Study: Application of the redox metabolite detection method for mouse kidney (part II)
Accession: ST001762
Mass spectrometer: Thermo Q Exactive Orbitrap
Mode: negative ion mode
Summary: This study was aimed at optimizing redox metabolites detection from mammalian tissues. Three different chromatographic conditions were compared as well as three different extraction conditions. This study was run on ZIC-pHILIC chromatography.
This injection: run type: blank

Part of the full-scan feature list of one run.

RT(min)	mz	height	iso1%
0.08	94.981	7.2e6	-
0.13	100.986	9.2e5	-
0.25	96.977	2.9e5	-
0.25	114.936	1.6e5	-
0.30	116.929	1.1e6	-
0.35	143.108	7.2e5	-
0.38	88.040	7.3e4	-
0.48	116.928	9.8e5	-
0.48	135.945	5.1e5	-
0.55	135.971	7.7e5	-
0.55	112.986	1.6e5	-
0.58	94.981	7.3e6	-
0.58	143.108	7.3e5	-
0.58	166.054	4.6e5	-
0.68	135.971	7.7e5	-
0.80	100.986	1.0e6	-
0.80	96.977	3.0e5	-
0.83	76.970	5.2e5	-
0.85	91.022	7.5e5	-
0.98	166.054	4.9e5	-
1.00	94.981	7.3e6	-
1.00	129.019	1.1e5	-
1.15	135.971	7.3e5	-
1.18	94.993	8.7e4	-
1.23	94.981	7.3e6	-
1.25	135.971	7.6e5	-
1.25	166.054	5.2e5	-
1.25	86.000	1.7e5	-
1.25	232.925	1.0e5	-
1.25	109.041	7.8e4	-
1.28	143.108	7.4e5	-
1.33	91.022	6.6e5	-
1.33	96.977	2.8e5	-
1.33	89.024	1.9e5	-
1.35	114.936	1.3e5	-
1.38	100.986	9.9e5	-
1.38	122.968	4.0e5	-
1.40	94.981	7.4e6	-
1.40	76.970	5.4e5	-
1.43	91.022	7.3e5	-
1.43	94.977	6.1e4	-
1.45	114.936	1.4e5	-
1.48	94.993	8.4e4	-
1.50	135.945	4.2e5	-
1.55	100.986	1.0e6	-
1.58	166.054	4.9e5	-
1.60	169.087	6.7e4	-
1.63	94.981	7.6e6	-
1.63	112.999	6.9e4	-
1.65	135.971	6.6e5	-
1.65	122.968	3.7e5	-
1.68	76.970	5.6e5	-
1.70	91.022	5.6e5	-
1.78	100.986	1.0e6	-
1.78	115.076	4.6e5	-
1.80	143.108	7.5e5	-
1.80	169.087	7.0e4	-
1.83	166.054	4.9e5	-
1.88	94.981	7.7e6	-
1.88	135.971	7.0e5	-
1.88	76.970	5.4e5	-
1.88	298.943	9.8e4	-
1.88	232.925	7.4e4	-
1.90	313.078	1.3e5	-
1.90	239.202	6.0e4	-
1.95	100.986	1.0e6	-
1.95	223.028	1.1e5	-
1.98	91.022	6.9e5	-
1.98	239.060	2.4e5	-
1.98	213.186	1.6e5	20
1.98	241.144	1.5e5	15
2.00	197.155	6.3e4	-
2.03	94.981	7.9e6	-
2.03	172.142	9.6e4	-
2.05	114.936	1.3e5	-
2.05	129.019	9.6e4	-
2.08	169.087	7.1e4	-
2.10	157.123	2.2e6	12
2.10	94.977	5.9e4	-
2.13	135.971	8.2e5	-
2.13	122.968	4.4e5	-
2.13	105.989	1.1e5	-
2.15	166.054	6.0e5	-
2.15	165.041	5.6e5	5
2.15	75.045	7.2e4	-
2.18	143.108	1.2e6	-
2.18	135.945	4.6e5	-
2.23	94.981	8.8e6	-
2.23	100.986	1.1e6	-
2.23	107.934	9.4e4	-
2.25	166.054	5.6e5	-
2.25	242.221	7.4e4	-
2.30	76.970	6.1e5	-
2.30	96.977	3.0e5	-
2.33	225.008	6.2e4	-
2.35	73.029	3.1e5	-
2.35	114.936	1.6e5	-
2.35	169.087	8.1e4	-
2.38	95.980	4.6e5	-
2.38	232.925	9.1e4	-
2.38	187.134	6.6e4	-
2.38	153.992	6.5e4	-
2.38	94.984	6.1e4	-
2.38	145.087	5.8e4	-
2.43	91.022	7.1e5	-
2.43	76.970	5.7e5	-
2.43	130.931	2.0e5	-
2.43	183.103	1.0e5	-
2.43	227.071	5.9e4	-
2.45	115.076	1.0e6	5
2.45	173.118	1.0e5	-
2.45	94.978	6.8e4	-
2.48	91.022	6.8e5	-
2.48	238.128	8.1e4	-
2.48	282.911	6.3e4	-
2.58	143.108	6.9e5	-
2.63	91.022	7.4e5	-
2.68	135.945	3.6e5	-
2.73	114.936	1.6e5	-
2.73	94.993	7.2e4	-
2.73	125.900	6.5e4	-
2.75	76.970	5.4e5	-
2.75	94.977	6.5e4	-
2.78	166.054	5.4e5	-
2.78	92.022	8.3e4	-
2.80	94.981	8.5e6	-
2.80	96.977	2.9e5	-
2.80	74.991	9.7e4	-
2.83	169.087	6.3e4	-
2.88	166.054	5.0e5	-
2.88	97.041	6.8e4	-
2.88	92.025	6.5e4	-
2.98	100.986	1.1e6	-
2.98	166.054	5.4e5	-
2.98	95.980	4.9e5	-
2.98	96.977	3.2e5	-
2.98	101.061	2.6e5	-
3.00	135.971	6.9e5	-
3.00	114.936	1.5e5	-
3.03	94.993	8.2e4	-
3.03	94.984	6.6e4	-
3.05	76.970	6.0e5	-
3.05	121.029	5.6e5	10
3.08	94.981	8.3e6	-
3.08	100.986	1.1e6	-
3.08	135.945	4.5e5	-
3.10	143.108	7.5e5	-
3.15	91.022	6.8e5	-
3.20	166.054	6.0e5	-
3.23	94.981	7.9e6	-
3.28	222.915	7.6e4	-
3.35	94.981	8.5e6	0
3.35	100.986	1.1e6	-
3.35	73.029	2.9e5	-
3.38	232.925	1.4e5	-
3.43	144.111	8.8e4	-
3.43	156.943	8.7e4	-
3.45	135.971	7.1e5	-
3.48	100.986	1.1e6	-
3.50	94.981	8.8e6	-
3.50	114.936	1.7e5	-
3.53	135.971	7.0e5	-
3.55	143.108	7.8e5	-
3.55	95.980	4.6e5	-
3.58	94.978	6.4e4	-
3.60	105.936	2.3e5	-
3.65	94.981	9.1e6	-
3.65	100.986	1.1e6	-
3.65	76.970	6.6e5	-
3.68	121.029	4.6e5	-
3.68	125.900	6.1e4	-
3.68	206.047	5.9e4	-
3.70	99.045	6.7e4	-
3.70	169.087	6.2e4	-
3.73	91.022	7.8e5	-
3.73	156.943	9.2e4	-
3.73	257.981	7.8e4	24
3.75	94.981	9.0e6	-
3.75	100.986	1.2e6	-
3.75	76.970	6.0e5	-
3.80	73.029	2.8e5	-
3.80	394.965	2.2e5	22
3.85	94.977	6.3e4	-
3.88	115.040	2.2e5	-
3.88	169.087	6.1e4	-
3.93	158.127	1.1e5	-
3.95	135.971	7.1e5	-
3.98	95.980	4.8e5	-
4.03	94.981	9.4e6	-
4.03	100.986	1.1e6	-
4.05	135.971	6.7e5	-
4.05	96.977	3.5e5	-
4.10	143.108	8.1e5	-
4.10	95.980	5.2e5	-
4.10	135.945	4.4e5	-
4.13	94.981	9.5e6	-
4.13	100.986	1.2e6	-
4.13	156.943	8.2e4	-
4.23	100.986	1.4e6	-
4.23	122.968	4.4e5	-
4.23	86.000	2.9e5	-
4.23	163.062	2.1e5	-
4.23	194.940	8.0e4	-
4.23	137.036	6.3e4	-
4.25	96.977	3.6e5	-
4.28	232.925	1.8e5	-
4.28	224.083	7.7e4	-
4.28	94.978	7.5e4	-
4.30	166.054	6.2e5	-
4.30	114.936	1.8e5	-
4.30	117.019	1.5e5	-
4.30	169.087	6.6e4	-
4.38	130.931	2.3e5	-
4.38	125.900	5.9e4	-
4.40	94.981	9.4e6	-
4.40	157.123	8.1e5	-
4.43	135.971	6.8e5	-
4.43	105.936	2.5e5	-
4.48	164.002	6.9e4	-
4.50	94.981	9.7e6	-
4.55	86.000	1.9e5	-
4.58	125.900	7.1e4	-
4.60	76.970	6.8e5	-
4.60	73.029	3.0e5	-
4.60	94.977	7.2e4	-
4.63	100.986	1.1e6	2
4.63	143.108	8.0e5	-
4.63	166.054	5.7e5	-
4.65	95.980	5.2e5	-
4.68	76.970	7.6e5	-
4.68	96.977	3.6e5	-
4.68	94.984	7.1e4	-
4.70	114.936	1.5e5	-
4.70	221.155	6.0e4	-
4.73	94.993	7.0e4	-
4.75	100.986	1.1e6	-
4.75	96.977	3.6e5	-
4.78	94.981	9.9e6	-
4.78	122.968	4.3e5	-
4.78	156.943	1.1e5	-
4.80	169.087	6.0e4	-
4.88	125.900	6.3e4	-
4.90	135.971	7.6e5	-
4.90	166.054	6.1e5	-
4.90	94.978	6.9e4	-
4.90	94.984	6.5e4	-
4.93	114.936	1.5e5	-
4.95	96.977	3.6e5	-
4.98	76.970	6.6e5	-
5.03	166.054	5.8e5	-
5.03	156.943	1.1e5	-
5.05	94.981	9.6e6	-
5.05	107.934	1.3e5	-
5.10	95.980	4.6e5	-
5.13	76.970	6.2e5	-
5.15	91.022	6.3e5	-
5.20	94.993	7.1e4	-
5.20	94.984	6.0e4	-
5.23	135.971	7.1e5	-
5.23	89.024	3.4e5	-
5.23	114.936	1.4e5	-
5.25	100.986	1.2e6	-
5.25	135.945	3.5e5	-
5.25	125.900	6.6e4	-
5.30	91.022	6.5e5	-
5.30	166.054	5.7e5	-
5.32	157.123	7.8e5	-
5.37	94.981	9.2e6	-
5.37	76.970	6.5e5	-
5.40	135.971	6.3e5	-
5.45	166.054	6.9e5	-
5.45	115.076	4.3e5	-
5.45	122.968	4.1e5	-
5.47	146.966	4.7e5	-
5.47	73.029	3.0e5	-
5.47	103.999	2.4e5	-
5.52	100.986	1.1e6	-
5.52	143.108	6.4e5	-
5.52	94.977	6.8e4	-
5.52	125.900	6.2e4	-
5.55	89.024	2.0e5	-
5.57	91.022	6.9e5	4
5.57	95.980	4.6e5	-
5.57	96.977	3.4e5	-
5.60	76.970	6.3e5	-
5.60	224.083	6.5e4	-
5.62	96.985	8.6e4	-
5.62	94.977	6.3e4	-
5.65	100.986	1.2e6	-
5.67	94.984	6.7e4	-
5.70	95.980	4.7e5	-
5.75	130.931	1.1e5	-
5.75	125.900	7.3e4	-
5.77	96.977	2.9e5	-
5.82	135.945	3.4e5	-
5.82	94.984	6.0e4	-
5.85	129.019	1.1e5	-
6.02	156.943	1.4e5	-
6.07	100.986	1.1e6	-
6.07	95.980	4.5e5	-
6.07	115.076	3.9e5	-
6.07	96.977	3.1e5	-
6.07	125.900	6.0e4	-
6.07	94.977	5.9e4	-
6.10	91.022	6.7e5	-
6.10	94.993	6.1e4	-
6.15	105.936	2.3e5	-
6.17	135.971	6.3e5	-
6.17	169.087	6.0e4	-
6.20	114.936	1.4e5	-
6.20	358.881	6.9e4	-
6.22	75.009	1.2e5	-
6.22	125.900	7.8e4	-
6.25	100.986	1.1e6	-
6.27	94.981	8.0e6	-
6.27	91.022	6.0e5	-
6.32	96.978	2.8e5	-
6.35	94.981	8.3e6	-
6.45	100.986	1.1e6	-
6.45	73.029	3.1e5	-
6.45	188.093	5.9e4	-
6.50	114.936	8.9e4	-
6.52	166.054	5.4e5	-
6.52	94.977	6.5e4	-
6.57	91.022	6.9e5	-
6.60	94.984	6.4e4	-
6.62	135.971	6.5e5	-
6.62	125.900	7.3e4	-
6.67	94.981	8.2e6	-
6.67	100.986	1.1e6	-
6.72	166.054	5.2e5	-
6.72	125.900	6.0e4	-
6.75	115.076	4.3e5	-
6.80	114.936	8.4e4	-
6.82	100.986	1.1e6	-
6.82	76.970	6.3e5	-
6.82	95.980	4.4e5	-
6.82	235.954	2.5e5	-
6.82	94.984	6.7e4	-
6.92	166.054	5.2e5	-
6.97	91.022	6.9e5	-
6.97	94.984	6.5e4	-
7.05	135.971	6.4e5	-
7.10	100.986	1.1e6	-
7.10	172.970	5.8e4	-
7.15	107.934	8.9e4	-
7.17	137.941	1.3e5	-
7.17	170.997	8.7e4	-
7.20	94.981	7.8e6	-
7.20	143.108	7.0e5	-
7.20	154.947	3.6e5	-
7.20	257.925	6.7e4	-
7.22	91.022	6.3e5	-
7.22	76.970	5.8e5	-
7.22	114.936	8.0e4	-
7.25	94.993	6.6e4	-
7.30	100.986	1.0e6	-
7.30	122.968	4.7e5	-
7.30	94.977	6.2e4	-
7.32	157.123	6.9e5	-
7.35	143.108	6.5e5	-
7.35	135.971	5.8e5	-
7.35	313.931	1.3e5	-
7.37	115.076	4.0e5	-
7.37	75.009	1.1e5	-
7.37	125.900	6.1e4	-
7.40	100.986	1.1e6	-
7.45	96.977	3.2e5	-
7.47	91.022	6.3e5	-
7.50	166.054	4.9e5	9
7.50	90.971	3.7e5	-
7.52	100.986	1.1e6	-
7.52	95.980	4.2e5	-
7.55	94.981	7.7e6	-
7.55	91.022	6.7e5	-
7.57	76.970	5.3e5	-
7.67	122.968	4.5e5	-
7.67	125.900	6.1e4	-
7.70	121.029	4.1e5	-
7.75	94.981	7.4e6	-
7.77	76.970	5.5e5	-
7.80	96.977	2.8e5	-
7.85	94.981	7.4e6	-
7.85	100.986	1.0e6	-
7.85	123.902	2.3e5	-
7.85	132.868	1.2e5	-
7.87	91.022	6.2e5	-
7.90	134.865	8.2e4	-
7.92	286.912	7.1e4	-
7.92	125.900	6.2e4	-
7.95	95.980	4.0e5	-
7.97	94.981	7.5e6	-
7.97	76.970	5.6e5	-
7.97	96.977	2.7e5	-
8.00	208.935	2.5e5	-
8.00	123.902	1.9e5	-
8.00	210.932	9.8e4	-
8.00	125.900	6.5e4	-
8.02	95.980	3.9e5	-
8.02	96.970	1.0e5	-
